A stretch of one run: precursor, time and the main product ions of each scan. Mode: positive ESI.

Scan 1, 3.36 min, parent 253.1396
mz_values: [107.084, 108.055, 109.067, 123.043, 137.058, 138.065, 139.073, 140.045, 151.073, 163.110, 170.056, 187.144, 189.008, 193.124, 196.171, 203.144, 223.128, 234.123, 235.127, 244.147, 251.126, 253.139]
intensity_values: [15, 27, 13, 14, 100, 69, 36, 13, 15, 13, 12, 14, 11, 11, 37, 11, 61, 10, 11, 12, 27, 49]

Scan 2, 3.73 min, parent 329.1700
mz_values: [109.066, 122.107, 125.060, 148.050, 149.090, 152.081, 158.116, 174.066, 175.087, 193.085, 215.151, 218.079, 221.118, 246.130, 249.046, 249.115, 249.147, 260.106, 286.284, 295.094, 327.197, 329.173]
intensity_values: [7, 10, 6, 11, 9, 6, 6, 6, 6, 6, 8, 7, 18, 7, 7, 7, 7, 6, 11, 7, 19, 100]

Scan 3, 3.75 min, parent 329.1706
mz_values: [67.092, 109.075, 125.061, 148.057, 163.109, 185.132, 203.106, 214.035, 249.166, 249.925, 251.124, 265.130, 273.107, 282.067, 305.175, 307.897, 309.236, 311.192, 327.121, 327.159, 327.190, 329.174]
intensity_values: [7, 7, 8, 8, 13, 7, 10, 7, 8, 7, 11, 7, 7, 6, 8, 7, 7, 7, 8, 22, 19, 100]

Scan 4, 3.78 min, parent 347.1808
mz_values: [125.065, 132.056, 139.076, 145.098, 152.078, 189.128, 199.159, 207.095, 230.888, 236.098, 260.137, 267.166, 269.161, 273.044, 273.229, 277.207, 284.177, 290.180, 305.102, 345.146, 345.244, 347.182]
intensity_values: [11, 9, 7, 7, 13, 8, 7, 10, 8, 8, 7, 9, 9, 10, 9, 7, 8, 8, 8, 27, 8, 100]

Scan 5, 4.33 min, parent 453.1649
mz_values: [139.113, 161.098, 165.127, 193.097, 201.116, 219.182, 230.130, 247.174, 253.127, 264.053, 313.137, 338.929, 347.970, 357.189, 376.894, 384.923, 394.091, 408.842, 410.893, 432.112, 451.210, 453.168]
intensity_values: [3, 2, 3, 2, 2, 3, 2, 3, 3, 3, 2, 2, 2, 2, 3, 2, 2, 2, 3, 2, 4, 100]

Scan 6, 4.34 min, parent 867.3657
mz_values: [174.056, 354.198, 369.118, 398.160, 437.445, 438.195, 450.698, 453.114, 453.168, 454.171, 455.170, 457.114, 457.178, 457.259, 473.241, 498.887, 533.177, 550.826, 666.502, 818.599, 820.199, 822.904]
intensity_values: [7, 9, 8, 8, 7, 12, 7, 6, 100, 47, 24, 6, 8, 6, 7, 7, 6, 6, 7, 9, 7, 7]

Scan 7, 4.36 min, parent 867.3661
mz_values: [170.119, 227.925, 240.208, 437.197, 439.187, 452.814, 453.168, 454.170, 455.168, 456.171, 456.251, 583.049, 741.325, 750.282, 755.646]
intensity_values: [6, 6, 5, 6, 6, 5, 100, 24, 13, 9, 6, 5, 5, 5, 7]

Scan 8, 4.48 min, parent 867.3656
mz_values: [438.196, 453.167, 454.171, 455.168, 456.172]
intensity_values: [2, 100, 27, 12, 4]

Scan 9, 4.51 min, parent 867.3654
mz_values: [453.169, 454.171, 455.169, 456.170, 457.167]
intensity_values: [100, 29, 14, 4, 3]

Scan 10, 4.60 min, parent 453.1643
mz_values: [125.032, 129.070, 158.961, 195.967, 216.093, 223.092, 230.931, 232.109, 243.911, 271.970, 287.957, 295.148, 358.752, 377.122, 403.107, 410.119, 414.852, 416.146, 433.134, 440.254, 449.676, 453.166]
intensity_values: [3, 3, 4, 3, 3, 3, 4, 3, 4, 3, 3, 3, 3, 3, 3, 3, 3, 3, 3, 3, 3, 100]

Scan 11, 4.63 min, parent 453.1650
mz_values: [129.016, 145.103, 175.118, 181.060, 191.105, 236.175, 246.117, 250.905, 285.907, 289.930, 317.211, 317.903, 323.076, 345.164, 369.198, 373.189, 379.440, 380.232, 383.238, 396.184, 398.664, 453.166]
intensity_values: [3, 4, 3, 3, 3, 3, 3, 3, 3, 3, 3, 3, 3, 4, 3, 3, 3, 3, 3, 3, 3, 100]

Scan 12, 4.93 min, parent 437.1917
mz_values: [140.065, 204.110, 206.117, 210.062, 235.127, 247.130, 247.174, 248.110, 251.066, 269.864, 311.094, 338.175, 343.101, 348.077, 351.017, 369.098, 380.978, 398.871, 419.079, 433.134, 435.199, 437.195]
intensity_values: [7, 6, 6, 8, 7, 7, 7, 7, 6, 6, 7, 6, 6, 6, 8, 6, 7, 8, 7, 6, 7, 100]

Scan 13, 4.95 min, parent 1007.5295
mz_values: [107.988, 147.045, 176.121, 291.185, 326.128, 343.340, 435.237, 437.191, 514.979, 515.192, 515.265, 516.264, 517.261, 518.270, 719.365, 849.162, 864.789, 866.230, 888.182, 898.128, 913.240, 933.598]
intensity_values: [8, 10, 11, 7, 7, 9, 8, 8, 8, 7, 100, 48, 24, 13, 7, 7, 9, 11, 8, 7, 7, 8]

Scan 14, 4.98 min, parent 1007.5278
mz_values: [198.929, 272.992, 436.059, 442.274, 514.514, 515.262, 516.264, 517.270, 551.204, 789.875, 815.412, 899.135]
intensity_values: [5, 5, 5, 5, 6, 100, 29, 13, 6, 7, 7, 5]

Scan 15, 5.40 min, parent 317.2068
mz_values: [99.081, 111.083, 122.096, 142.136, 195.140, 200.980, 207.035, 250.914, 259.044, 263.115, 274.144, 276.188, 277.221, 298.921, 299.198, 300.207, 301.204, 307.129, 307.213, 315.187, 315.217, 317.209]
intensity_values: [3, 3, 3, 4, 6, 4, 3, 3, 4, 3, 4, 4, 3, 4, 14, 3, 5, 4, 4, 5, 6, 100]

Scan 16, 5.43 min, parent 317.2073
mz_values: [140.145, 144.984, 149.060, 169.126, 199.148, 205.980, 207.105, 229.077, 234.099, 241.119, 249.074, 250.174, 251.189, 272.154, 275.068, 287.151, 288.123, 299.199, 299.934, 300.072, 300.211, 317.210]
intensity_values: [3, 3, 3, 3, 3, 3, 3, 3, 3, 3, 3, 3, 3, 3, 3, 3, 3, 14, 3, 3, 3, 100]

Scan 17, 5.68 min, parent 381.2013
mz_values: [139.080, 143.056, 161.095, 163.113, 163.143, 168.058, 181.121, 185.118, 200.080, 201.081, 213.089, 218.023, 249.152, 269.204, 275.134, 289.147, 309.033, 323.162, 328.014, 363.194, 366.178, 381.203]
intensity_values: [6, 6, 8, 5, 6, 5, 7, 5, 13, 5, 6, 7, 6, 6, 5, 5, 5, 8, 7, 7, 6, 100]

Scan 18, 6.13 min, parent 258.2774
mz_values: [107.967, 109.114, 116.076, 159.116, 178.992, 180.985, 194.141, 206.017, 207.175, 210.966, 215.956, 216.105, 219.098, 234.933, 235.005, 236.074, 241.171, 243.088, 245.132, 251.836, 256.298, 258.279]
intensity_values: [5, 5, 5, 5, 5, 5, 5, 5, 7, 6, 5, 5, 13, 8, 5, 5, 6, 5, 5, 4, 5, 100]

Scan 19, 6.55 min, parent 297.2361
mz_values: [113.062, 125.096, 133.102, 135.081, 149.134, 151.114, 153.093, 155.105, 171.104, 179.141, 193.119, 231.209, 241.196, 242.131, 249.222, 257.251, 258.278, 259.208, 277.217, 278.219, 295.224, 297.240]
intensity_values: [7, 9, 9, 8, 9, 27, 9, 9, 17, 8, 7, 14, 15, 7, 6, 7, 6, 24, 100, 30, 28, 72]

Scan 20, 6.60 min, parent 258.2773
mz_values: [95.088, 111.089, 128.080, 129.963, 137.883, 142.027, 143.893, 150.143, 151.020, 175.962, 178.982, 185.056, 195.179, 200.907, 210.129, 236.212, 238.893, 240.266, 255.180, 256.264, 256.303, 258.278]
intensity_values: [7, 8, 7, 5, 7, 7, 6, 6, 7, 6, 7, 6, 6, 7, 7, 6, 5, 6, 6, 22, 33, 100]

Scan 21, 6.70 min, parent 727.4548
mz_values: [119.087, 159.119, 226.948, 271.125, 297.235, 311.255, 329.173, 345.176, 377.161, 397.866, 435.939, 498.901, 602.402, 602.989, 611.282, 635.276, 638.808, 652.467, 652.905, 653.749, 725.167, 727.460]
intensity_values: [6, 5, 6, 5, 5, 5, 5, 6, 5, 5, 7, 6, 6, 5, 5, 6, 5, 6, 5, 5, 5, 100]

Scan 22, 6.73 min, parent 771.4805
mz_values: [165.133, 188.918, 226.949, 297.230, 301.138, 333.208, 347.168, 419.210, 419.838, 494.576, 498.905, 556.944, 583.314, 586.804, 627.818, 669.296, 675.530, 707.868, 715.242, 757.770, 765.834, 771.487]
intensity_values: [6, 4, 7, 4, 7, 4, 4, 5, 4, 4, 3, 4, 3, 4, 4, 3, 4, 3, 4, 4, 3, 100]

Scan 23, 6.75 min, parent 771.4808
mz_values: [107.088, 122.956, 158.966, 171.075, 216.099, 226.951, 297.247, 298.258, 329.083, 372.237, 430.913, 453.207, 460.136, 465.338, 496.494, 498.910, 600.147, 619.438, 633.917, 681.830, 769.584, 771.484]
intensity_values: [7, 6, 6, 6, 6, 20, 11, 6, 7, 7, 9, 6, 6, 7, 6, 6, 6, 8, 6, 7, 6, 100]

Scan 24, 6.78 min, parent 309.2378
mz_values: [94.130, 100.976, 111.070, 151.145, 152.946, 153.000, 164.920, 176.840, 190.036, 201.961, 233.938, 236.882, 265.994, 283.185, 287.161, 289.182, 295.902, 300.745, 307.136, 307.183, 307.225, 309.242]
intensity_values: [2, 2, 1, 2, 2, 2, 1, 1, 2, 1, 2, 1, 1, 1, 2, 1, 2, 2, 2, 2, 3, 100]

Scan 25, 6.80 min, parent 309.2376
mz_values: [105.866, 107.971, 113.059, 131.090, 142.969, 170.015, 211.145, 220.747, 225.142, 227.246, 228.156, 229.071, 243.939, 287.717, 289.120, 294.178, 306.676, 307.147, 307.188, 307.215, 307.251, 309.240]
intensity_values: [1, 1, 1, 2, 1, 1, 1, 1, 1, 1, 1, 1, 1, 1, 1, 1, 1, 2, 1, 1, 1, 100]

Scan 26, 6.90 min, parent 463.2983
mz_values: [107.969, 111.045, 153.072, 156.076, 171.073, 192.108, 199.106, 205.090, 206.998, 244.129, 268.930, 297.256, 306.879, 332.232, 337.160, 347.176, 355.173, 398.136, 420.254, 423.234, 452.890]
intensity_values: [100, 96, 75, 81, 94, 83, 81, 85, 67, 69, 75, 85, 67, 87, 73, 88, 75, 87, 73, 73, 69]

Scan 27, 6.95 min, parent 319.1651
mz_values: [122.057, 148.121, 149.133, 151.097, 162.981, 182.165, 193.091, 204.187, 207.150, 223.979, 235.130, 237.879, 239.176, 256.909, 270.931, 277.049, 277.211, 284.197, 303.225, 317.208, 319.168]
intensity_values: [5, 6, 5, 5, 7, 4, 6, 4, 6, 5, 4, 4, 4, 5, 6, 4, 5, 6, 5, 7, 100]

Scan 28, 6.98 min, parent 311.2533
mz_values: [309.129, 309.242, 311.257]
intensity_values: [2, 66, 100]

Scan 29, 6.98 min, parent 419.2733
mz_values: [127.034, 235.155, 255.174, 285.118, 292.097, 293.130, 309.237, 310.242, 311.255, 319.165, 320.236, 333.173, 334.190, 347.183, 353.288, 364.943, 399.285, 417.480, 419.278]
intensity_values: [4, 2, 2, 2, 2, 3, 2, 2, 2, 2, 2, 2, 2, 2, 2, 3, 2, 2, 100]

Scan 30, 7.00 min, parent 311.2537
mz_values: [309.240, 311.256]
intensity_values: [57, 100]

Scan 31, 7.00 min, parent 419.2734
mz_values: [105.068, 112.054, 127.039, 151.110, 157.102, 161.172, 199.100, 237.023, 260.979, 292.137, 293.139, 303.086, 305.218, 311.252, 350.897, 416.256, 417.142, 419.276]
intensity_values: [3, 2, 2, 2, 2, 2, 2, 2, 2, 2, 3, 2, 2, 3, 2, 2, 2, 100]

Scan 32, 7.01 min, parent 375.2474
mz_values: [234.102, 282.917, 297.245, 298.237, 331.220, 334.808, 375.252]
intensity_values: [7, 6, 4, 7, 6, 6, 100]

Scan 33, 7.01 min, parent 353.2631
mz_values: [158.961, 165.091, 243.091, 262.132, 282.117, 324.330, 335.165, 351.226, 353.266]
intensity_values: [5, 5, 6, 5, 5, 6, 6, 5, 100]

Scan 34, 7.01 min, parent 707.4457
mz_values: [157.094, 297.228, 300.876, 309.238, 310.241, 311.256, 312.256, 313.262, 316.202, 350.197, 406.266, 407.929, 419.182, 420.094, 420.182, 424.918, 426.207, 461.011, 481.355, 529.818, 625.770, 643.241]
intensity_values: [10, 9, 11, 43, 12, 100, 36, 10, 10, 11, 10, 9, 47, 11, 17, 10, 11, 10, 9, 9, 12, 9]

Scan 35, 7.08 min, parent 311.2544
mz_values: [309.241, 311.258]
intensity_values: [21, 100]

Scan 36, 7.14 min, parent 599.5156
mz_values: [309.238, 310.242, 311.256, 312.258, 313.260]
intensity_values: [15, 3, 100, 20, 4]

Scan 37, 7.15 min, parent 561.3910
mz_values: [124.081, 227.958, 242.084, 269.985, 270.316, 271.319, 275.129, 288.920, 311.255, 311.294, 312.253, 333.236, 348.132, 356.909, 364.877, 426.979, 474.163, 495.819, 502.855, 516.827, 559.279, 561.396]
intensity_values: [6, 7, 5, 7, 59, 9, 8, 9, 16, 6, 6, 5, 6, 6, 6, 5, 5, 6, 6, 5, 5, 100]

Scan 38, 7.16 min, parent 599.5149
mz_values: [226.950, 270.318, 308.288, 309.239, 310.243, 311.255, 312.259, 313.262, 314.347, 596.376]
intensity_values: [2, 2, 2, 16, 6, 100, 21, 4, 2, 3]

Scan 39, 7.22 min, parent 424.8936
mz_values: [144.053, 144.117, 184.002, 199.058, 199.150, 203.999, 281.182, 290.927, 311.254, 312.256, 313.251, 315.194, 355.284, 386.099, 407.286, 408.325, 411.179, 416.776, 419.434, 423.370]
intensity_values: [9, 8, 10, 8, 8, 10, 8, 9, 100, 16, 10, 8, 10, 13, 9, 6, 10, 10, 9, 11]

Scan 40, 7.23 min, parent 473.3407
mz_values: [90.978, 173.015, 190.168, 220.129, 221.084, 226.950, 274.135, 283.181, 290.869, 303.683, 311.256, 312.257, 321.330, 333.157, 336.099, 371.926, 385.318, 427.021, 429.827, 430.004, 470.237, 473.345]
intensity_values: [5, 5, 5, 6, 4, 5, 4, 6, 5, 4, 12, 6, 5, 5, 4, 5, 4, 5, 5, 4, 5, 100]

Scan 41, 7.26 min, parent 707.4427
mz_values: [228.945, 258.013, 267.082, 309.124, 309.241, 311.256, 312.260, 313.274, 397.202, 406.888, 418.081, 419.188, 420.190, 421.151, 424.905, 450.194, 495.562, 598.869, 630.562, 674.314, 704.399, 705.173]
intensity_values: [7, 5, 5, 6, 11, 100, 29, 9, 6, 7, 6, 26, 9, 8, 5, 6, 8, 6, 7, 6, 6, 5]

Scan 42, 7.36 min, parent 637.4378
mz_values: [158.963, 215.111, 226.949, 251.097, 289.272, 309.236, 311.255, 312.257, 313.266, 348.287, 349.177, 349.764, 350.180, 351.184, 352.177, 355.272, 363.942, 415.253, 417.064, 426.897, 500.127, 530.844]
intensity_values: [2, 2, 3, 2, 2, 3, 39, 6, 3, 4, 100, 2, 29, 6, 2, 2, 2, 2, 2, 2, 3, 2]

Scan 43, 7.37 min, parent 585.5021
mz_values: [135.125, 158.960, 182.780, 193.121, 200.974, 226.951, 265.967, 278.820, 295.093, 297.239, 298.240, 309.237, 311.185, 311.255, 312.257, 313.258, 355.295, 362.929, 483.299, 484.201, 512.808, 551.292]
intensity_values: [4, 4, 5, 5, 3, 3, 3, 4, 4, 100, 25, 5, 6, 93, 23, 3, 3, 3, 3, 4, 3, 4]

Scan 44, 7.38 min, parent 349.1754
mz_values: [95.088, 113.133, 134.088, 151.051, 151.099, 152.101, 153.103, 158.961, 165.113, 183.983, 203.181, 250.212, 251.000, 272.880, 277.211, 287.012, 290.164, 301.209, 303.221, 329.170, 333.304, 349.177]
intensity_values: [4, 4, 3, 3, 32, 5, 3, 3, 3, 4, 3, 3, 4, 4, 3, 3, 4, 4, 3, 3, 3, 100]

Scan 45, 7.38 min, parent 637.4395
mz_values: [96.949, 196.039, 255.981, 256.918, 288.917, 291.120, 311.256, 312.255, 313.259, 319.231, 349.178, 350.179, 351.181, 351.289, 356.275, 362.928, 405.180, 420.898, 431.909, 452.152, 553.309, 596.286]
intensity_values: [3, 4, 4, 5, 4, 4, 39, 18, 7, 4, 100, 31, 4, 4, 3, 6, 4, 5, 4, 3, 5, 4]

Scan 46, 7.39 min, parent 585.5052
mz_values: [163.075, 184.131, 188.106, 294.209, 297.241, 298.244, 311.206, 311.256, 312.265, 313.259, 314.121, 314.145, 341.109, 373.066, 388.853, 433.851, 447.799, 447.905, 583.111, 583.616]
intensity_values: [7, 6, 6, 6, 45, 20, 5, 100, 31, 4, 6, 8, 6, 5, 6, 6, 6, 8, 6, 6]

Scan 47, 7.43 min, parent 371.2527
mz_values: [119.087, 123.041, 128.073, 187.006, 220.935, 223.072, 225.117, 254.129, 288.925, 297.156, 297.994, 302.685, 311.211, 342.891, 343.238, 345.237, 355.863, 369.023, 369.259, 369.306, 369.351, 371.258]
intensity_values: [3, 3, 3, 3, 3, 3, 3, 4, 4, 4, 3, 4, 3, 3, 3, 3, 4, 3, 11, 3, 3, 100]

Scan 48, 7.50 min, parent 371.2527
mz_values: [165.132, 192.944, 207.027, 207.987, 226.105, 259.240, 275.188, 369.265, 369.301, 369.350, 371.255]
intensity_values: [5, 6, 5, 6, 6, 6, 5, 12, 4, 5, 100]

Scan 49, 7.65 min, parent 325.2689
mz_values: [107.965, 137.075, 167.180, 174.876, 258.935, 265.260, 274.141, 275.173, 285.285, 286.280, 286.313, 289.049, 292.232, 305.249, 322.774, 323.251, 325.271]
intensity_values: [7, 6, 5, 7, 5, 5, 5, 6, 6, 5, 4, 6, 5, 6, 5, 17, 100]

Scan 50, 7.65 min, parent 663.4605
mz_values: [122.933, 156.979, 198.965, 239.145, 257.189, 258.135, 299.207, 311.254, 312.257, 333.299, 355.275, 373.185, 373.225, 374.298, 377.212, 380.232, 380.729, 411.248, 660.355, 660.826, 661.455, 663.466]
intensity_values: [12, 9, 9, 9, 11, 9, 9, 52, 10, 10, 13, 7, 9, 8, 24, 8, 8, 8, 8, 12, 6, 100]

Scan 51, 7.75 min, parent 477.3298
mz_values: [151.115, 181.130, 190.085, 209.189, 230.239, 243.943, 277.218, 311.254, 313.264, 327.179, 343.126, 357.908, 361.188, 368.006, 420.653, 425.681, 429.876, 439.329, 475.328, 475.469, 475.795, 477.333]
intensity_values: [6, 8, 6, 7, 7, 7, 6, 16, 8, 8, 6, 6, 8, 6, 8, 6, 6, 6, 11, 8, 7, 100]

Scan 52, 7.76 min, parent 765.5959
mz_values: [149.098, 161.159, 259.272, 288.928, 297.286, 310.670, 311.165, 311.257, 312.261, 312.722, 313.252, 321.116, 325.270, 326.046, 449.912, 477.176, 481.892, 489.309, 652.751, 683.957, 745.551, 764.067]
intensity_values: [8, 5, 6, 5, 6, 6, 7, 100, 40, 5, 6, 5, 5, 5, 5, 5, 5, 6, 5, 5, 6, 6]

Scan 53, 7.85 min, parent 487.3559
mz_values: [149.096, 151.115, 178.011, 200.948, 207.175, 229.122, 268.068, 292.919, 311.253, 322.286, 350.889, 357.990, 359.849, 384.025, 403.287, 408.214, 421.069, 444.272, 455.289, 481.721, 485.333, 487.363]
intensity_values: [5, 4, 4, 4, 5, 5, 4, 4, 14, 5, 4, 4, 5, 4, 5, 6, 4, 5, 4, 4, 7, 100]

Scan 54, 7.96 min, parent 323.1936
mz_values: [213.835, 238.078, 279.233, 295.692, 320.253, 321.176, 321.208, 323.195]
intensity_values: [6, 5, 5, 7, 5, 5, 5, 100]

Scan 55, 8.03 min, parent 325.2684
mz_values: [105.109, 135.051, 145.103, 145.120, 199.145, 207.236, 232.167, 240.986, 245.088, 256.004, 258.919, 267.173, 273.015, 282.897, 285.141, 299.879, 303.176, 303.287, 307.280, 323.120, 323.197, 325.272]
intensity_values: [3, 3, 3, 3, 3, 3, 3, 3, 3, 3, 4, 3, 3, 3, 3, 4, 3, 3, 4, 3, 25, 100]

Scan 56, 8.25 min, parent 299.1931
mz_values: [125.030, 153.119, 156.995, 159.112, 207.974, 220.210, 223.209, 237.220, 238.219, 242.243, 245.104, 254.249, 256.179, 257.245, 263.120, 264.309, 266.186, 272.109, 272.917, 297.078, 297.239, 299.196]
intensity_values: [8, 6, 6, 6, 5, 6, 7, 5, 6, 6, 5, 8, 6, 5, 6, 6, 6, 7, 5, 6, 7, 100]

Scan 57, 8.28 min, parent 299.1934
mz_values: [97.067, 122.057, 151.010, 184.973, 198.938, 199.106, 222.232, 230.119, 231.092, 237.224, 238.228, 239.256, 252.150, 255.244, 258.171, 259.170, 275.128, 278.177, 279.164, 297.240, 297.294, 299.197]
intensity_values: [3, 4, 4, 4, 3, 4, 3, 4, 4, 4, 10, 4, 4, 4, 4, 4, 4, 4, 4, 8, 3, 100]

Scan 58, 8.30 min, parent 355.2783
mz_values: [99.063, 127.151, 172.963, 175.034, 243.107, 263.237, 264.260, 277.158, 288.917, 295.284, 298.131, 312.168, 313.292, 313.902, 314.302, 317.198, 331.155, 331.300, 332.305, 339.350, 353.268, 355.283]
intensity_values: [3, 3, 3, 3, 3, 6, 3, 3, 4, 5, 2, 2, 4, 3, 3, 3, 4, 5, 4, 3, 30, 100]

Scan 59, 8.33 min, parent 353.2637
mz_values: [109.103, 127.092, 133.122, 189.000, 191.923, 219.041, 241.134, 252.013, 265.250, 271.065, 273.206, 292.058, 311.163, 313.288, 315.271, 331.165, 331.303, 331.846, 337.322, 351.217, 351.254, 353.264]
intensity_values: [9, 7, 6, 9, 10, 6, 7, 9, 8, 7, 7, 8, 7, 7, 7, 6, 31, 9, 7, 12, 8, 100]

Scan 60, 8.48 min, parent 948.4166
mz_values: [226.947, 434.882, 577.136, 687.577, 747.327, 780.102, 782.951, 847.372, 848.334, 848.400, 849.331, 850.339, 855.993, 868.213, 879.893, 879.964, 912.334, 930.403, 943.998, 945.530, 946.397, 948.424]
intensity_values: [3, 2, 3, 2, 4, 2, 2, 5, 3, 4, 2, 3, 3, 3, 2, 2, 2, 8, 3, 3, 2, 100]

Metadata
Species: Cyanobacteria
Acquired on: maXis
Preparation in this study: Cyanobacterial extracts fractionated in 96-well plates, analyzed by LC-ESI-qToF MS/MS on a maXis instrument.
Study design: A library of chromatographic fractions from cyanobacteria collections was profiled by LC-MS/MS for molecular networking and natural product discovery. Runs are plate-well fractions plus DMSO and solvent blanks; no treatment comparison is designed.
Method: LC-ESI-qToF MS/MS, maXis
Title: Cyanobacteria
